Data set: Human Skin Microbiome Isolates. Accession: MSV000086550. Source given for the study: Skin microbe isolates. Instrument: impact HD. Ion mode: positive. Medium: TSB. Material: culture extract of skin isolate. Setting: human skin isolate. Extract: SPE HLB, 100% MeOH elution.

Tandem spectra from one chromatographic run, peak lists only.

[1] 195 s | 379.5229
mz 70.029 abund 205
mz 84.047 abund 256
mz 116.042 abund 156
mz 120.053 abund 999
mz 129.075 abund 728
mz 136.049 abund 212
mz 155.057 abund 151
mz 181.112 abund 183
mz 226.137 abund 343
mz 240.118 abund 206
mz 244.149 abund 156
mz 279.120 abund 156
mz 301.175 abund 166
mz 320.149 abund 116

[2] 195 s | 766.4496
mz 129.075 abund 496
mz 155.058 abund 115
mz 169.111 abund 245
mz 197.108 abund 249
mz 268.151 abund 184
mz 399.253 abund 367
mz 465.242 abund 114
mz 536.317 abund 102
mz 564.313 abund 241
mz 565.316 abund 89
mz 568.308 abund 102
mz 635.352 abund 162
mz 764.434 abund 379
mz 766.449 abund 999

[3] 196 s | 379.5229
mz 70.029 abund 184
mz 84.047 abund 267
mz 116.042 abund 168
mz 120.052 abund 999
mz 129.075 abund 725
mz 136.049 abund 221
mz 155.057 abund 133
mz 181.112 abund 194
mz 226.137 abund 331
mz 240.118 abund 221
mz 244.149 abund 135
mz 279.120 abund 164
mz 301.175 abund 180
mz 320.149 abund 117

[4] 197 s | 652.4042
mz 70.029 abund 38
mz 147.051 abund 133
mz 169.111 abund 180
mz 185.144 abund 74
mz 197.108 abund 108
mz 213.141 abund 128
mz 227.085 abund 47
mz 244.113 abund 999
mz 245.116 abund 133
mz 310.201 abund 144
mz 409.274 abund 37
mz 440.245 abund 112
mz 441.247 abund 33

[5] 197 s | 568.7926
mz 84.047 abund 237
mz 116.042 abund 414
mz 129.075 abund 733
mz 136.049 abund 421
mz 183.128 abund 255
mz 211.125 abund 248
mz 226.101 abund 516
mz 226.137 abund 709
mz 244.113 abund 833
mz 245.113 abund 213
mz 279.120 abund 323
mz 357.204 abund 999
mz 358.207 abund 201
mz 389.178 abund 184

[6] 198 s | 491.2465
mz 70.029 abund 251
mz 116.042 abund 114
mz 120.052 abund 102
mz 136.049 abund 117
mz 166.063 abund 97
mz 181.075 abund 73
mz 183.128 abund 120
mz 201.104 abund 195
mz 211.125 abund 105
mz 233.111 abund 142
mz 261.108 abund 69
mz 263.124 abund 999
mz 264.127 abund 210
mz 279.120 abund 81

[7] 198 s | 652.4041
mz 70.029 abund 60
mz 86.063 abund 35
mz 147.051 abund 136
mz 169.111 abund 185
mz 171.054 abund 43
mz 185.144 abund 78
mz 197.108 abund 117
mz 213.141 abund 135
mz 227.085 abund 49
mz 244.113 abund 999
mz 245.116 abund 137
mz 310.201 abund 138
mz 409.274 abund 35
mz 440.245 abund 99

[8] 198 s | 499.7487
mz 86.064 abund 163
mz 120.052 abund 170
mz 129.075 abund 574
mz 133.034 abund 999
mz 157.073 abund 138
mz 183.128 abund 125
mz 201.086 abund 242
mz 229.083 abund 321
mz 240.118 abund 403
mz 263.124 abund 124
mz 342.174 abund 123
mz 351.157 abund 151
mz 369.171 abund 268
mz 387.195 abund 198

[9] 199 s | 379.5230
mz 70.029 abund 210
mz 84.047 abund 268
mz 116.042 abund 179
mz 120.052 abund 999
mz 129.075 abund 756
mz 136.049 abund 251
mz 181.112 abund 189
mz 226.137 abund 338
mz 240.117 abund 212
mz 244.149 abund 105
mz 258.129 abund 103
mz 279.120 abund 160
mz 301.175 abund 157
mz 320.150 abund 108

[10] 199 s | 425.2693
mz 70.029 abund 300
mz 86.063 abund 142
mz 116.042 abund 268
mz 155.057 abund 77
mz 169.111 abund 999
mz 170.114 abund 124
mz 183.128 abund 809
mz 184.131 abund 111
mz 197.108 abund 470
mz 211.125 abund 994
mz 212.128 abund 162
mz 215.120 abund 343
mz 310.200 abund 145
mz 312.180 abund 84

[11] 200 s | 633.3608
mz 86.063 abund 199
mz 183.128 abund 974
mz 211.125 abund 999
mz 242.133 abund 214
mz 247.092 abund 168
mz 292.116 abund 731
mz 293.101 abund 644
mz 310.128 abund 544
mz 324.217 abund 161
mz 339.192 abund 601
mz 452.281 abund 229
mz 520.274 abund 482
mz 521.276 abund 169
mz 633.361 abund 724

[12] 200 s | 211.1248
mz 70.029 abund 372
mz 86.063 abund 235
mz 98.028 abund 244
mz 114.062 abund 175
mz 127.059 abund 48
mz 137.045 abund 40
mz 138.102 abund 500
mz 153.041 abund 175
mz 154.049 abund 999
mz 155.054 abund 77
mz 155.130 abund 173
mz 183.128 abund 283
mz 194.098 abund 79
mz 211.125 abund 457

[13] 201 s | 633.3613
mz 86.063 abund 202
mz 183.128 abund 959
mz 211.125 abund 999
mz 242.134 abund 217
mz 247.092 abund 178
mz 292.116 abund 732
mz 293.101 abund 642
mz 310.128 abund 506
mz 324.217 abund 149
mz 339.193 abund 545
mz 452.281 abund 209
mz 520.274 abund 429
mz 521.276 abund 151
mz 633.361 abund 658

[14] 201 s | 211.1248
mz 70.029 abund 416
mz 86.063 abund 219
mz 98.028 abund 247
mz 114.062 abund 197
mz 127.059 abund 60
mz 138.102 abund 570
mz 153.042 abund 153
mz 154.049 abund 999
mz 155.054 abund 71
mz 155.130 abund 160
mz 166.100 abund 70
mz 183.128 abund 309
mz 194.097 abund 65
mz 211.125 abund 461

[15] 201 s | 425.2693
mz 70.029 abund 299
mz 86.063 abund 139
mz 98.029 abund 67
mz 116.042 abund 248
mz 169.111 abund 952
mz 170.114 abund 114
mz 183.128 abund 777
mz 184.131 abund 114
mz 197.108 abund 451
mz 211.125 abund 999
mz 212.128 abund 194
mz 215.120 abund 329
mz 310.200 abund 130
mz 312.180 abund 80

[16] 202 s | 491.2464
mz 70.029 abund 285
mz 116.042 abund 141
mz 120.052 abund 98
mz 129.075 abund 151
mz 136.049 abund 479
mz 147.051 abund 80
mz 183.128 abund 89
mz 201.104 abund 84
mz 229.137 abund 999
mz 230.140 abund 157
mz 235.127 abund 148
mz 244.113 abund 121
mz 263.124 abund 402
mz 264.127 abund 86

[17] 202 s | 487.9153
mz 70.029 abund 130
mz 116.042 abund 139
mz 120.052 abund 56
mz 129.075 abund 81
mz 136.049 abund 234
mz 169.111 abund 56
mz 211.125 abund 108
mz 226.137 abund 57
mz 227.085 abund 74
mz 229.137 abund 999
mz 230.140 abund 88
mz 235.127 abund 134
mz 244.113 abund 102
mz 263.124 abund 295

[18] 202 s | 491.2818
mz 70.029 abund 174
mz 116.042 abund 37
mz 120.053 abund 30
mz 129.075 abund 46
mz 136.049 abund 481
mz 137.053 abund 52
mz 183.128 abund 47
mz 229.137 abund 999
mz 230.140 abund 166
mz 235.127 abund 155
mz 244.113 abund 35
mz 263.124 abund 91

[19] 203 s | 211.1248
mz 70.029 abund 491
mz 72.009 abund 76
mz 86.063 abund 191
mz 98.029 abund 266
mz 114.062 abund 283
mz 127.059 abund 66
mz 138.102 abund 584
mz 153.041 abund 156
mz 154.049 abund 999
mz 155.055 abund 70
mz 155.130 abund 154
mz 166.099 abund 82
mz 183.127 abund 295
mz 211.125 abund 525

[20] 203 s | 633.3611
mz 70.029 abund 146
mz 86.063 abund 229
mz 183.128 abund 951
mz 211.126 abund 999
mz 242.133 abund 200
mz 247.092 abund 177
mz 292.117 abund 701
mz 293.102 abund 599
mz 310.128 abund 518
mz 339.193 abund 554
mz 452.282 abund 207
mz 520.274 abund 427
mz 521.275 abund 156
mz 633.361 abund 628

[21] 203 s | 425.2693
mz 70.029 abund 320
mz 86.063 abund 189
mz 116.042 abund 260
mz 120.053 abund 135
mz 129.075 abund 106
mz 169.111 abund 835
mz 170.114 abund 96
mz 183.128 abund 701
mz 184.131 abund 113
mz 197.108 abund 402
mz 211.125 abund 999
mz 212.128 abund 320
mz 215.120 abund 290
mz 310.201 abund 98

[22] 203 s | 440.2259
mz 70.029 abund 259
mz 129.075 abund 304
mz 169.111 abund 196
mz 183.128 abund 340
mz 197.108 abund 156
mz 211.125 abund 314
mz 226.137 abund 210
mz 229.137 abund 936
mz 230.140 abund 125
mz 263.124 abund 277
mz 326.160 abund 192
mz 326.196 abund 999
mz 327.199 abund 209
mz 389.210 abund 136

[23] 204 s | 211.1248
mz 70.029 abund 679
mz 72.009 abund 99
mz 86.063 abund 177
mz 98.029 abund 320
mz 114.062 abund 355
mz 127.058 abund 87
mz 138.102 abund 808
mz 153.041 abund 169
mz 154.050 abund 999
mz 155.130 abund 146
mz 166.099 abund 105
mz 183.128 abund 345
mz 194.098 abund 96
mz 211.125 abund 734

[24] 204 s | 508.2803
mz 70.029 abund 243
mz 120.052 abund 282
mz 136.049 abund 838
mz 155.057 abund 426
mz 183.128 abund 374
mz 217.115 abund 767
mz 233.111 abund 397
mz 244.149 abund 999
mz 245.112 abund 304
mz 252.119 abund 283
mz 261.108 abund 346
mz 337.213 abund 840
mz 338.216 abund 195
mz 365.210 abund 546

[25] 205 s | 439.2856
mz 70.029 abund 192
mz 86.063 abund 89
mz 98.029 abund 78
mz 126.027 abund 87
mz 129.075 abund 81
mz 169.111 abund 39
mz 183.128 abund 211
mz 195.093 abund 48
mz 211.125 abund 135
mz 226.138 abund 53
mz 229.137 abund 999
mz 230.140 abund 153
mz 326.197 abund 637
mz 327.199 abund 139

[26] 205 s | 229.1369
mz 70.029 abund 999
mz 84.011 abund 82
mz 99.060 abund 109
mz 103.023 abund 47
mz 125.045 abund 44
mz 127.058 abund 121
mz 138.065 abund 135
mz 140.025 abund 47
mz 155.095 abund 167
mz 157.051 abund 45
mz 167.033 abund 48
mz 181.077 abund 59
mz 183.091 abund 326
mz 185.053 abund 94

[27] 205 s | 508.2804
mz 70.029 abund 274
mz 120.052 abund 282
mz 136.049 abund 926
mz 147.088 abund 209
mz 155.057 abund 465
mz 183.128 abund 413
mz 217.115 abund 787
mz 233.111 abund 364
mz 244.149 abund 999
mz 245.112 abund 305
mz 252.119 abund 303
mz 261.108 abund 343
mz 337.213 abund 892
mz 365.210 abund 551

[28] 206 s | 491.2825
mz 70.029 abund 155
mz 136.049 abund 504
mz 137.052 abund 52
mz 183.128 abund 49
mz 229.137 abund 999
mz 230.140 abund 163
mz 235.127 abund 160
mz 263.124 abund 41

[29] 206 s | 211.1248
mz 70.029 abund 735
mz 72.009 abund 137
mz 86.063 abund 104
mz 98.029 abund 549
mz 114.062 abund 490
mz 127.059 abund 93
mz 138.102 abund 936
mz 153.041 abund 123
mz 154.049 abund 673
mz 155.130 abund 120
mz 166.099 abund 75
mz 183.128 abund 377
mz 194.097 abund 83
mz 211.125 abund 999

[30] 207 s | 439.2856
mz 70.029 abund 179
mz 86.063 abund 89
mz 98.029 abund 83
mz 126.027 abund 92
mz 183.128 abund 203
mz 195.092 abund 40
mz 211.125 abund 118
mz 229.137 abund 999
mz 230.140 abund 154
mz 326.196 abund 609
mz 327.199 abund 137

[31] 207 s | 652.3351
mz 70.029 abund 88
mz 136.049 abund 208
mz 183.128 abund 242
mz 211.125 abund 340
mz 212.128 abund 49
mz 233.111 abund 138
mz 261.108 abund 100
mz 279.120 abund 999
mz 280.124 abund 176
mz 356.187 abund 35
mz 374.198 abund 121
mz 442.191 abund 109
mz 539.248 abund 42
mz 652.334 abund 157

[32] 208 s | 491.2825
mz 70.029 abund 215
mz 86.063 abund 50
mz 120.052 abund 68
mz 129.075 abund 73
mz 136.049 abund 553
mz 137.053 abund 61
mz 169.111 abund 55
mz 183.128 abund 94
mz 211.125 abund 45
mz 229.137 abund 999
mz 230.140 abund 178
mz 235.127 abund 150
mz 245.111 abund 117
mz 263.124 abund 89

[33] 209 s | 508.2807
mz 70.029 abund 293
mz 120.052 abund 310
mz 136.049 abund 896
mz 155.057 abund 493
mz 183.128 abund 419
mz 217.115 abund 817
mz 226.137 abund 247
mz 233.111 abund 381
mz 244.149 abund 999
mz 245.112 abund 330
mz 252.119 abund 306
mz 261.108 abund 345
mz 337.213 abund 865
mz 365.210 abund 555

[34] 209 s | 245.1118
mz 70.029 abund 149
mz 98.028 abund 52
mz 103.024 abund 79
mz 111.997 abund 31
mz 120.052 abund 497
mz 125.043 abund 33
mz 126.051 abund 38
mz 148.051 abund 44
mz 153.042 abund 144
mz 154.049 abund 999
mz 155.052 abund 64
mz 172.089 abund 190
mz 217.115 abund 80
mz 245.112 abund 71

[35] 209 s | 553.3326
mz 70.029 abund 62
mz 86.063 abund 40
mz 126.027 abund 41
mz 155.094 abund 50
mz 183.091 abund 47
mz 195.092 abund 45
mz 200.119 abund 277
mz 201.122 abund 36
mz 228.117 abund 72
mz 229.137 abund 903
mz 230.140 abund 131
mz 325.176 abund 33
mz 326.196 abund 999
mz 327.199 abund 224

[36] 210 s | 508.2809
mz 70.029 abund 359
mz 120.052 abund 377
mz 136.049 abund 999
mz 155.057 abund 566
mz 183.128 abund 599
mz 217.115 abund 859
mz 229.137 abund 559
mz 233.112 abund 392
mz 244.149 abund 931
mz 245.112 abund 342
mz 252.119 abund 307
mz 261.108 abund 368
mz 337.213 abund 825
mz 365.210 abund 539

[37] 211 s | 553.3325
mz 70.029 abund 74
mz 86.064 abund 45
mz 155.093 abund 57
mz 183.091 abund 52
mz 183.128 abund 48
mz 195.092 abund 46
mz 200.120 abund 295
mz 211.125 abund 46
mz 228.117 abund 72
mz 229.137 abund 939
mz 230.141 abund 136
mz 247.095 abund 51
mz 326.196 abund 999
mz 327.199 abund 222

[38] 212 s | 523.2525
mz 70.029 abund 354
mz 116.042 abund 383
mz 120.052 abund 600
mz 136.049 abund 982
mz 169.111 abund 181
mz 215.120 abund 181
mz 217.115 abund 999
mz 218.118 abund 184
mz 233.111 abund 760
mz 245.112 abund 512
mz 261.108 abund 668
mz 263.124 abund 483
mz 360.183 abund 161
mz 408.184 abund 160

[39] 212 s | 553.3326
mz 70.029 abund 96
mz 126.027 abund 56
mz 136.049 abund 51
mz 155.094 abund 55
mz 183.092 abund 53
mz 183.128 abund 80
mz 200.119 abund 298
mz 211.125 abund 84
mz 228.117 abund 72
mz 229.137 abund 949
mz 230.140 abund 143
mz 247.095 abund 107
mz 326.196 abund 999
mz 327.200 abund 232

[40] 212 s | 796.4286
mz 136.049 abund 98
mz 183.128 abund 432
mz 211.125 abund 323
mz 242.134 abund 85
mz 249.144 abund 160
mz 277.140 abund 144
mz 292.116 abund 447
mz 293.101 abund 428
mz 310.128 abund 504
mz 339.192 abund 627
mz 340.194 abund 114
mz 374.198 abund 94
mz 520.273 abund 999
mz 521.276 abund 318

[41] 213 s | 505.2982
mz 70.029 abund 169
mz 86.063 abund 86
mz 120.052 abund 41
mz 129.075 abund 43
mz 136.049 abund 436
mz 137.052 abund 43
mz 155.057 abund 71
mz 183.128 abund 132
mz 217.115 abund 51
mz 229.137 abund 999
mz 230.140 abund 171
mz 244.149 abund 41
mz 249.143 abund 137
mz 337.214 abund 38

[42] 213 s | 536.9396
mz 70.029 abund 234
mz 84.047 abund 162
mz 120.052 abund 138
mz 129.075 abund 287
mz 136.049 abund 149
mz 169.111 abund 284
mz 197.108 abund 130
mz 217.115 abund 152
mz 226.137 abund 234
mz 240.118 abund 127
mz 263.124 abund 999
mz 264.127 abund 181
mz 326.160 abund 117
mz 389.177 abund 172

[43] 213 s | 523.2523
mz 70.029 abund 287
mz 116.041 abund 335
mz 120.053 abund 556
mz 136.049 abund 961
mz 217.115 abund 999
mz 218.118 abund 153
mz 233.111 abund 728
mz 234.114 abund 119
mz 245.112 abund 513
mz 261.108 abund 641
mz 262.111 abund 129
mz 263.124 abund 451
mz 360.182 abund 148
mz 408.184 abund 160

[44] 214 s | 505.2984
mz 70.029 abund 154
mz 86.063 abund 88
mz 120.052 abund 43
mz 129.075 abund 32
mz 136.049 abund 420
mz 137.053 abund 41
mz 155.058 abund 35
mz 183.128 abund 102
mz 217.115 abund 32
mz 229.137 abund 999
mz 230.141 abund 162
mz 249.144 abund 143

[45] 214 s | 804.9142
mz 129.075 abund 107
mz 166.063 abund 120
mz 209.073 abund 66
mz 226.138 abund 86
mz 240.118 abund 87
mz 263.124 abund 999
mz 264.128 abund 161
mz 326.160 abund 74
mz 389.178 abund 178
mz 588.301 abund 75
mz 633.312 abund 84
mz 673.844 abund 72
mz 714.385 abund 61
mz 804.913 abund 769

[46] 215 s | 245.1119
mz 70.029 abund 151
mz 98.029 abund 209
mz 103.024 abund 106
mz 111.997 abund 32
mz 120.052 abund 827
mz 121.056 abund 63
mz 126.051 abund 35
mz 137.044 abund 37
mz 153.041 abund 145
mz 154.049 abund 999
mz 155.053 abund 63
mz 172.089 abund 176
mz 217.115 abund 65
mz 245.112 abund 71

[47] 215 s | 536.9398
mz 70.029 abund 243
mz 84.047 abund 174
mz 120.052 abund 153
mz 129.075 abund 293
mz 136.049 abund 174
mz 169.111 abund 278
mz 197.108 abund 124
mz 217.115 abund 148
mz 226.137 abund 238
mz 240.117 abund 125
mz 245.112 abund 122
mz 263.124 abund 999
mz 264.127 abund 191
mz 389.178 abund 169

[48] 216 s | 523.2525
mz 70.029 abund 291
mz 116.042 abund 341
mz 120.052 abund 561
mz 136.049 abund 966
mz 155.057 abund 129
mz 217.115 abund 999
mz 218.118 abund 150
mz 233.111 abund 759
mz 234.114 abund 133
mz 245.112 abund 567
mz 261.108 abund 657
mz 263.124 abund 476
mz 360.182 abund 154
mz 408.185 abund 166

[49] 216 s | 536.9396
mz 70.029 abund 241
mz 84.047 abund 175
mz 120.052 abund 138
mz 129.075 abund 266
mz 136.049 abund 164
mz 169.111 abund 286
mz 197.108 abund 130
mz 217.115 abund 148
mz 226.137 abund 240
mz 240.118 abund 120
mz 263.124 abund 999
mz 264.128 abund 186
mz 326.160 abund 121
mz 389.178 abund 169

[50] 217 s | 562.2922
mz 70.029 abund 126
mz 120.052 abund 187
mz 129.075 abund 68
mz 166.063 abund 110
mz 169.111 abund 71
mz 217.115 abund 95
mz 226.137 abund 152
mz 263.124 abund 999
mz 264.127 abund 235
mz 326.160 abund 106
mz 360.183 abund 81
mz 361.186 abund 108
mz 373.215 abund 89
mz 536.284 abund 171

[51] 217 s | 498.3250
mz 70.029 abund 80
mz 86.063 abund 66
mz 127.059 abund 495
mz 128.062 abund 43
mz 155.057 abund 999
mz 156.060 abund 101
mz 183.128 abund 117
mz 211.125 abund 43
mz 230.096 abund 41
mz 231.153 abund 45
mz 240.154 abund 203
mz 268.151 abund 257
mz 269.154 abund 52
mz 339.228 abund 72

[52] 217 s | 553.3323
mz 70.029 abund 112
mz 86.063 abund 50
mz 126.027 abund 55
mz 183.128 abund 93
mz 195.092 abund 65
mz 200.119 abund 232
mz 211.125 abund 64
mz 228.117 abund 55
mz 229.137 abund 944
mz 230.140 abund 132
mz 263.124 abund 226
mz 326.196 abund 999
mz 327.199 abund 215
mz 360.183 abund 157

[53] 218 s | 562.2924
mz 70.029 abund 147
mz 120.053 abund 196
mz 129.075 abund 78
mz 166.063 abund 110
mz 169.111 abund 73
mz 217.115 abund 101
mz 226.137 abund 178
mz 263.124 abund 999
mz 264.127 abund 234
mz 326.160 abund 112
mz 361.186 abund 84
mz 373.215 abund 93
mz 536.285 abund 180
mz 537.288 abund 73

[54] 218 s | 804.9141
mz 70.029 abund 67
mz 84.047 abund 68
mz 129.075 abund 122
mz 166.063 abund 125
mz 209.073 abund 68
mz 226.138 abund 98
mz 240.119 abund 86
mz 263.124 abund 999
mz 264.127 abund 169
mz 326.160 abund 80
mz 389.179 abund 159
mz 588.301 abund 61
mz 633.314 abund 79
mz 804.913 abund 602

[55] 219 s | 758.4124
mz 70.029 abund 53
mz 199.088 abund 105
mz 217.115 abund 199
mz 227.085 abund 289
mz 229.101 abund 67
mz 245.112 abund 146
mz 268.151 abund 105
mz 302.159 abund 141
mz 344.172 abund 999
mz 345.175 abund 187
mz 491.247 abund 76
mz 588.301 abund 299
mz 589.304 abund 113
mz 758.412 abund 67

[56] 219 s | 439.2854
mz 70.029 abund 262
mz 86.063 abund 157
mz 116.042 abund 94
mz 120.053 abund 117
mz 136.049 abund 85
mz 169.111 abund 122
mz 183.128 abund 999
mz 184.131 abund 115
mz 197.108 abund 101
mz 211.125 abund 504
mz 229.137 abund 385
mz 230.141 abund 70
mz 326.196 abund 183
mz 342.228 abund 102

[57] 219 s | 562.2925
mz 70.029 abund 149
mz 120.052 abund 204
mz 129.075 abund 89
mz 166.063 abund 104
mz 206.098 abund 160
mz 217.115 abund 105
mz 226.138 abund 171
mz 229.137 abund 99
mz 263.124 abund 999
mz 264.128 abund 212
mz 326.160 abund 117
mz 361.186 abund 78
mz 373.215 abund 85
mz 536.285 abund 171

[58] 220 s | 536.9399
mz 70.029 abund 259
mz 84.047 abund 183
mz 120.052 abund 189
mz 129.075 abund 322
mz 136.049 abund 201
mz 169.111 abund 300
mz 183.128 abund 131
mz 197.109 abund 165
mz 211.125 abund 137
mz 217.115 abund 160
mz 226.138 abund 275
mz 263.124 abund 999
mz 264.127 abund 181
mz 389.177 abund 152

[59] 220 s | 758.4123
mz 70.030 abund 61
mz 199.088 abund 115
mz 217.115 abund 220
mz 227.085 abund 287
mz 229.101 abund 74
mz 245.112 abund 159
mz 268.152 abund 98
mz 302.159 abund 86
mz 344.172 abund 999
mz 345.175 abund 180
mz 491.246 abund 63
mz 588.302 abund 290
mz 589.305 abund 99
mz 758.411 abund 65

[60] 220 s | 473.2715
mz 70.029 abund 318
mz 86.063 abund 76
mz 120.052 abund 166
mz 183.128 abund 298
mz 211.125 abund 106
mz 217.115 abund 361
mz 218.118 abund 68
mz 229.137 abund 999
mz 230.140 abund 162
mz 245.113 abund 94
mz 263.124 abund 322
mz 264.127 abund 63
mz 360.183 abund 62
mz 376.215 abund 54

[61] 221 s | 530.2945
mz 70.029 abund 123
mz 120.052 abund 89
mz 127.059 abund 379
mz 155.057 abund 528
mz 156.060 abund 51
mz 183.128 abund 58
mz 217.115 abund 54
mz 229.137 abund 999
mz 230.140 abund 158
mz 263.124 abund 54
mz 284.125 abund 95
mz 302.138 abund 51
mz 376.215 abund 31

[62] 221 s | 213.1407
mz 72.009 abund 64
mz 72.046 abund 324
mz 84.047 abund 167
mz 86.063 abund 185
mz 98.029 abund 85
mz 100.044 abund 115
mz 113.005 abund 109
mz 114.062 abund 204
mz 138.102 abund 62
mz 140.118 abund 999
mz 141.122 abund 75
mz 154.049 abund 55
mz 168.115 abund 225
mz 185.142 abund 104

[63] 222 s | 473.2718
mz 70.029 abund 389
mz 86.063 abund 135
mz 120.052 abund 214
mz 169.111 abund 86
mz 183.128 abund 568
mz 197.108 abund 87
mz 211.125 abund 232
mz 217.115 abund 317
mz 229.137 abund 999
mz 230.141 abund 148
mz 245.112 abund 112
mz 263.124 abund 580
mz 264.127 abund 129
mz 376.214 abund 105

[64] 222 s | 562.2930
mz 70.029 abund 221
mz 120.052 abund 258
mz 129.075 abund 129
mz 197.108 abund 133
mz 206.098 abund 924
mz 217.115 abund 184
mz 226.137 abund 217
mz 229.137 abund 606
mz 244.113 abund 137
mz 245.112 abund 125
mz 263.124 abund 999
mz 264.127 abund 210
mz 305.173 abund 229
mz 536.284 abund 164

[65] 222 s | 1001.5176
mz 183.128 abund 49
mz 229.138 abund 60
mz 230.096 abund 124
mz 337.213 abund 180
mz 341.172 abund 48
mz 365.210 abund 229
mz 544.277 abund 67
mz 594.325 abund 391
mz 595.326 abund 120
mz 741.396 abund 74
mz 744.411 abund 57
mz 772.405 abund 147
mz 773.409 abund 57
mz 1001.516 abund 999

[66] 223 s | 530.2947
mz 70.029 abund 130
mz 120.052 abund 93
mz 127.059 abund 372
mz 128.062 abund 30
mz 155.057 abund 507
mz 156.060 abund 47
mz 183.128 abund 58
mz 217.115 abund 48
mz 229.137 abund 999
mz 230.140 abund 155
mz 274.141 abund 31
mz 284.125 abund 79
mz 302.137 abund 45

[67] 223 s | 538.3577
mz 70.029 abund 318
mz 120.052 abund 110
mz 129.075 abund 157
mz 136.049 abund 144
mz 169.111 abund 231
mz 183.128 abund 718
mz 197.108 abund 114
mz 211.125 abund 967
mz 212.128 abund 133
mz 215.120 abund 799
mz 229.137 abund 999
mz 230.140 abund 143
mz 263.124 abund 242
mz 538.357 abund 113

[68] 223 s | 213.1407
mz 70.029 abund 147
mz 72.009 abund 103
mz 72.046 abund 297
mz 84.047 abund 108
mz 86.063 abund 193
mz 98.029 abund 145
mz 114.062 abund 236
mz 138.103 abund 168
mz 140.117 abund 999
mz 141.121 abund 75
mz 154.049 abund 227
mz 168.115 abund 154
mz 185.144 abund 105
mz 211.124 abund 127

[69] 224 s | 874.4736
mz 183.128 abund 91
mz 229.137 abund 100
mz 230.097 abund 89
mz 263.124 abund 120
mz 266.099 abund 150
mz 351.193 abund 611
mz 352.197 abund 110
mz 379.190 abund 407
mz 430.167 abund 88
mz 450.266 abund 188
mz 478.263 abund 489
mz 479.265 abund 138
mz 529.240 abund 113
mz 874.474 abund 999

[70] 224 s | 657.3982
mz 70.029 abund 33
mz 169.111 abund 34
mz 171.127 abund 92
mz 195.093 abund 35
mz 197.108 abund 53
mz 199.124 abund 148
mz 263.124 abund 536
mz 264.128 abund 89
mz 360.183 abund 999
mz 361.186 abund 237
mz 459.255 abund 39

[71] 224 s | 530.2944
mz 70.029 abund 142
mz 86.063 abund 33
mz 120.052 abund 102
mz 127.059 abund 349
mz 136.049 abund 36
mz 155.057 abund 519
mz 156.060 abund 47
mz 183.128 abund 69
mz 217.115 abund 58
mz 229.137 abund 999
mz 230.140 abund 164
mz 245.112 abund 32
mz 284.125 abund 85
mz 302.137 abund 48

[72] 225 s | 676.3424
mz 70.029 abund 85
mz 104.022 abund 69
mz 120.052 abund 100
mz 166.063 abund 108
mz 181.076 abund 63
mz 209.073 abund 66
mz 213.105 abund 90
mz 217.115 abund 102
mz 226.137 abund 146
mz 245.112 abund 73
mz 263.124 abund 999
mz 264.128 abund 181
mz 376.161 abund 153
mz 676.342 abund 115

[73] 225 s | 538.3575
mz 70.029 abund 298
mz 86.064 abund 121
mz 120.052 abund 121
mz 129.075 abund 121
mz 136.049 abund 123
mz 169.110 abund 206
mz 183.128 abund 709
mz 211.125 abund 935
mz 212.128 abund 136
mz 215.120 abund 999
mz 216.123 abund 147
mz 229.137 abund 789
mz 230.140 abund 117
mz 263.124 abund 225

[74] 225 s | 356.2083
mz 84.011 abund 315
mz 86.063 abund 999
mz 87.066 abund 55
mz 120.052 abund 38
mz 129.038 abund 451
mz 130.041 abund 35
mz 132.075 abund 266
mz 152.081 abund 40
mz 169.110 abund 92
mz 197.108 abund 912
mz 198.111 abund 117

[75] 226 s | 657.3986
mz 70.029 abund 35
mz 169.111 abund 39
mz 171.127 abund 95
mz 195.093 abund 36
mz 197.108 abund 55
mz 199.124 abund 154
mz 263.124 abund 552
mz 264.128 abund 91
mz 360.183 abund 999
mz 361.186 abund 236
mz 459.255 abund 38

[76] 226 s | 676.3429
mz 70.029 abund 90
mz 104.022 abund 70
mz 120.052 abund 92
mz 166.063 abund 109
mz 181.076 abund 64
mz 213.105 abund 92
mz 217.115 abund 108
mz 226.138 abund 142
mz 245.112 abund 74
mz 263.124 abund 999
mz 264.128 abund 177
mz 326.161 abund 67
mz 376.161 abund 137
mz 676.342 abund 101

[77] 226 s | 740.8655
mz 70.029 abund 66
mz 166.063 abund 92
mz 185.071 abund 100
mz 217.115 abund 207
mz 226.137 abund 150
mz 233.078 abund 167
mz 245.113 abund 121
mz 261.075 abund 84
mz 263.124 abund 999
mz 264.127 abund 178
mz 610.820 abund 104
mz 611.321 abund 92
mz 714.384 abund 138
mz 715.388 abund 59

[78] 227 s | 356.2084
mz 84.011 abund 293
mz 86.063 abund 999
mz 87.067 abund 64
mz 120.052 abund 39
mz 129.039 abund 209
mz 130.040 abund 33
mz 132.075 abund 272
mz 141.040 abund 58
mz 152.084 abund 31
mz 169.110 abund 35
mz 197.108 abund 859
mz 198.112 abund 79

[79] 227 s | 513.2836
mz 70.030 abund 203
mz 120.053 abund 266
mz 171.126 abund 302
mz 183.127 abund 118
mz 197.109 abund 107
mz 217.115 abund 206
mz 227.085 abund 109
mz 229.138 abund 203
mz 245.098 abund 999
mz 246.102 abund 138
mz 342.172 abund 290
mz 427.262 abund 138
mz 455.261 abund 324
mz 472.287 abund 142

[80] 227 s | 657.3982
mz 70.029 abund 40
mz 126.027 abund 31
mz 169.111 abund 39
mz 171.127 abund 96
mz 195.092 abund 36
mz 197.108 abund 62
mz 199.124 abund 151
mz 263.124 abund 574
mz 264.128 abund 92
mz 360.183 abund 999
mz 361.186 abund 245
mz 459.255 abund 36

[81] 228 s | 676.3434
mz 70.029 abund 98
mz 120.052 abund 117
mz 166.063 abund 108
mz 189.066 abund 116
mz 213.105 abund 143
mz 217.115 abund 109
mz 226.138 abund 145
mz 263.124 abund 999
mz 264.127 abund 174
mz 375.194 abund 127
mz 376.161 abund 143
mz 460.287 abund 125
mz 488.282 abund 114
mz 676.343 abund 92

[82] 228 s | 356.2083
mz 84.011 abund 304
mz 86.063 abund 999
mz 87.066 abund 68
mz 113.041 abund 36
mz 129.039 abund 122
mz 132.075 abund 297
mz 141.039 abund 90
mz 152.082 abund 36
mz 197.108 abund 692
mz 198.112 abund 67

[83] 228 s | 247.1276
mz 72.045 abund 49
mz 91.021 abund 63
mz 103.023 abund 161
mz 105.039 abund 87
mz 113.006 abund 179
mz 117.041 abund 69
mz 120.052 abund 999
mz 121.055 abund 55
mz 129.042 abund 50
mz 142.052 abund 40
mz 156.065 abund 75
mz 157.075 abund 37
mz 174.105 abund 634
mz 175.108 abund 50

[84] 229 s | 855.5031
mz 197.108 abund 75
mz 263.124 abund 206
mz 296.184 abund 77
mz 298.164 abund 205
mz 360.183 abund 999
mz 361.186 abund 216
mz 369.241 abund 65
mz 397.237 abund 365
mz 398.241 abund 76
mz 468.314 abund 69
mz 478.299 abund 61
mz 496.309 abund 333
mz 497.313 abund 93
mz 855.502 abund 142

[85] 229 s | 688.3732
mz 116.042 abund 231
mz 169.111 abund 999
mz 170.114 abund 110
mz 197.108 abund 252
mz 338.125 abund 611
mz 339.128 abund 124
mz 409.202 abund 562
mz 410.204 abund 141
mz 437.197 abund 792
mz 438.201 abund 207
mz 550.285 abund 175
mz 568.332 abund 155
mz 568.834 abund 121
mz 573.313 abund 135

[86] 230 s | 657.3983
mz 70.029 abund 43
mz 126.027 abund 34
mz 169.111 abund 43
mz 171.127 abund 92
mz 195.093 abund 38
mz 197.108 abund 63
mz 199.124 abund 142
mz 263.124 abund 574
mz 264.128 abund 87
mz 360.182 abund 999
mz 361.186 abund 238
mz 362.188 abund 31
mz 459.256 abund 39

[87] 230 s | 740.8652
mz 166.063 abund 112
mz 185.071 abund 88
mz 217.115 abund 214
mz 226.137 abund 168
mz 233.078 abund 141
mz 245.112 abund 109
mz 263.124 abund 999
mz 264.127 abund 170
mz 266.099 abund 90
mz 302.138 abund 141
mz 351.193 abund 295
mz 379.189 abund 185
mz 478.261 abund 147
mz 714.383 abund 134

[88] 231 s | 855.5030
mz 197.109 abund 69
mz 263.125 abund 188
mz 296.185 abund 76
mz 298.164 abund 192
mz 360.183 abund 999
mz 361.186 abund 225
mz 369.241 abund 61
mz 397.238 abund 364
mz 398.241 abund 74
mz 468.314 abund 70
mz 478.298 abund 61
mz 496.310 abund 342
mz 497.313 abund 95
mz 855.502 abund 138

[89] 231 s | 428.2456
mz 70.029 abund 338
mz 169.111 abund 325
mz 171.091 abund 269
mz 197.108 abund 488
mz 199.088 abund 441
mz 263.124 abund 778
mz 280.152 abund 212
mz 296.184 abund 419
mz 298.164 abund 999
mz 299.167 abund 176
mz 360.183 abund 261
mz 369.241 abund 212
mz 397.237 abund 882
mz 398.240 abund 229

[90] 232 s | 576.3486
mz 86.063 abund 345
mz 183.128 abund 355
mz 211.125 abund 310
mz 231.153 abund 500
mz 263.124 abund 277
mz 342.193 abund 186
mz 390.722 abund 480
mz 391.223 abund 241
mz 404.720 abund 999
mz 405.221 abund 556
mz 447.265 abund 288
mz 447.767 abund 174
mz 461.264 abund 263
mz 461.764 abund 190

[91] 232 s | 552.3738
mz 70.029 abund 103
mz 86.063 abund 63
mz 183.128 abund 393
mz 184.131 abund 51
mz 211.125 abund 495
mz 212.128 abund 74
mz 229.137 abund 999
mz 230.140 abund 154
mz 306.206 abund 40
mz 324.217 abund 97
mz 342.228 abund 55
mz 439.285 abund 47
mz 552.374 abund 84
